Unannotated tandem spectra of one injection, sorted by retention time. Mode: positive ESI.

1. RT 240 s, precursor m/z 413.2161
Peak m/z,Int.
77.930,23
117.997,29
189.071,25
223.060,26
238.115,27
283.205,28
291.107,27
351.131,24
391.118,27
413.215,100

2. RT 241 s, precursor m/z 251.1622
Peak m/z,Int.
99.080,31
113.022,31
148.120,42
156.107,34
169.002,28
193.093,30
215.180,34
249.110,31
249.189,30
251.161,100

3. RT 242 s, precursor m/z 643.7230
Peak m/z,Int.
112.076,88
167.069,100
171.120,74
329.896,74
387.141,93
418.157,75
538.861,91
640.408,79
641.399,90
643.720,78

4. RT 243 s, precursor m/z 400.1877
Peak m/z,Int.
126.074,22
219.018,22
309.175,22
313.230,20
349.154,20
349.258,20
361.280,23
367.275,19
383.204,21
400.185,100

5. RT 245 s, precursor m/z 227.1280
Peak m/z,Int.
97.029,20
97.099,22
107.083,24
111.074,21
121.107,26
137.055,22
185.983,19
216.138,21
219.068,23
227.126,100

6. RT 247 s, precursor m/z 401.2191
Peak m/z,Int.
105.070,30
157.087,26
171.107,26
177.097,27
235.178,26
256.221,28
297.083,35
339.006,27
355.141,28
401.221,100

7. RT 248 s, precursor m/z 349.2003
Peak m/z,Int.
147.112,25
162.026,20
201.084,22
207.137,17
222.080,18
267.178,16
291.164,19
347.201,17
347.282,18
349.198,100

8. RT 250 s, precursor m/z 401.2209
Peak m/z,Int.
135.078,39
193.129,47
245.065,46
261.129,39
274.185,45
325.106,40
360.177,46
383.221,68
384.280,39
401.223,100

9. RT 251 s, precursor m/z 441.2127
Peak m/z,Int.
149.059,13
182.074,15
209.989,15
233.159,14
266.060,14
370.654,15
395.095,14
423.227,18
438.979,15
441.210,100

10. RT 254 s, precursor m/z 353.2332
Peak m/z,Int.
212.175,12
247.079,9
267.789,9
270.807,9
286.052,11
287.883,11
333.197,10
349.735,9
351.179,17
353.231,100

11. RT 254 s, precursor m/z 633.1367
Peak m/z,Int.
201.123,68
265.163,100
287.171,68
340.211,62
397.243,66
561.492,61
569.201,61
615.365,72
630.905,66
631.358,96

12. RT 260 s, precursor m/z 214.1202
Peak m/z,Int.
127.037,39
145.077,55
154.856,47
155.101,47
174.987,33
184.088,32
185.102,34
187.122,47
195.128,42
214.123,100

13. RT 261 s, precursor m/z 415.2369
Peak m/z,Int.
161.064,34
167.066,28
167.104,27
171.107,31
172.038,28
217.096,29
219.101,27
227.130,29
397.226,27
415.234,100

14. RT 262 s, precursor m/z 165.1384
Peak m/z,Int.
88.988,7
96.080,30
111.117,39
112.121,37
120.082,37
138.124,100
139.009,37

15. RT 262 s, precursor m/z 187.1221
Peak m/z,Int.
125.057,79
128.980,68
157.076,66
157.106,100
170.117,73
174.903,60

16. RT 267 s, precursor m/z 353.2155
Peak m/z,Int.
142.093,16
216.036,17
229.120,18
293.161,15
308.130,16
314.048,15
320.172,16
346.704,17
351.212,100
351.255,18

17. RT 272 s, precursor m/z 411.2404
Peak m/z,Int.
162.985,82
177.125,70
200.041,80
214.101,80
276.152,75
301.131,79
353.279,72
373.201,77
404.118,79
409.269,100

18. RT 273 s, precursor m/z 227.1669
Peak m/z,Int.
139.115,70
141.094,51
146.068,48
167.075,49
183.028,49
184.099,67
202.098,53
208.046,56
209.147,100
209.192,54

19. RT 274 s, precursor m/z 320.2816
Peak m/z,Int.
91.052,20
95.084,30
183.031,18
192.958,18
221.037,18
249.135,19
276.973,18
302.266,52
305.178,21
320.279,100

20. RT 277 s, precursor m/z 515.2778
Peak m/z,Int.
121.066,60
207.126,64
243.150,68
265.142,79
280.176,73
302.282,63
391.867,64
433.994,86
495.255,100
509.197,67

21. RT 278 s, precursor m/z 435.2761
Peak m/z,Int.
264.009,29
305.161,29
317.057,41
323.658,31
331.206,31
337.215,37
373.965,33
391.241,30
433.256,49
435.271,100

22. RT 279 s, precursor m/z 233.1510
Peak m/z,Int.
93.069,37
149.057,39
188.089,41
191.124,47
200.131,38
212.970,34
213.141,50
220.145,53
223.064,41
233.153,100

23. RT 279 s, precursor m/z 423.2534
Peak m/z,Int.
151.115,38
209.087,47
211.060,33
265.139,51
279.114,31
301.176,36
404.147,35
421.225,100
421.258,46
421.299,36

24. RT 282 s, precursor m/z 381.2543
Peak m/z,Int.
129.970,84
223.108,98
284.267,98
327.158,82
327.248,86
328.073,88
363.277,100
363.307,88
379.250,80
379.337,84

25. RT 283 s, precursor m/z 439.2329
Peak m/z,Int.
107.046,19
288.291,25
306.110,20
346.118,22
377.049,21
395.193,25
403.978,25
436.271,29
437.245,51
439.232,100

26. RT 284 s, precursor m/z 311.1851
Peak m/z,Int.
99.074,20
177.132,24
226.120,18
249.151,22
251.996,21
257.201,17
264.131,21
302.147,20
308.899,21
311.187,100

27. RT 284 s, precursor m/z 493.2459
Peak m/z,Int.
121.061,19
177.057,24
183.125,20
367.145,21
376.126,22
379.112,20
412.940,19
491.260,24
491.294,32
493.248,100

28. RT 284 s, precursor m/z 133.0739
Peak m/z,Int.
80.987,11
97.952,10
98.096,12
112.028,11
114.962,10
116.047,11
116.068,11
116.906,10
117.039,10
133.074,100

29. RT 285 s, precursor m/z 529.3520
Peak m/z,Int.
145.016,39
230.163,39
311.182,43
333.204,35
334.153,39
377.231,35
492.189,37
513.282,36
527.410,38
529.350,100

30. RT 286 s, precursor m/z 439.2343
Peak m/z,Int.
121.105,34
173.081,32
188.962,34
235.093,40
261.093,32
348.671,39
436.260,33
437.238,70
437.337,39
439.232,100

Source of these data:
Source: Homo sapiens
Mass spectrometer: maXis
Study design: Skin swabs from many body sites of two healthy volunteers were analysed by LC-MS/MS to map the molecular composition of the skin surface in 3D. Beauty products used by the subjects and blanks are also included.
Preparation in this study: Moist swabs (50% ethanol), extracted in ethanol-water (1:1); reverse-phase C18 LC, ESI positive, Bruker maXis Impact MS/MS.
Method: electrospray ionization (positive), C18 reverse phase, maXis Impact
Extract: ethanol-water (1:1)
Material: skin swab
Clinical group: healthy
Title: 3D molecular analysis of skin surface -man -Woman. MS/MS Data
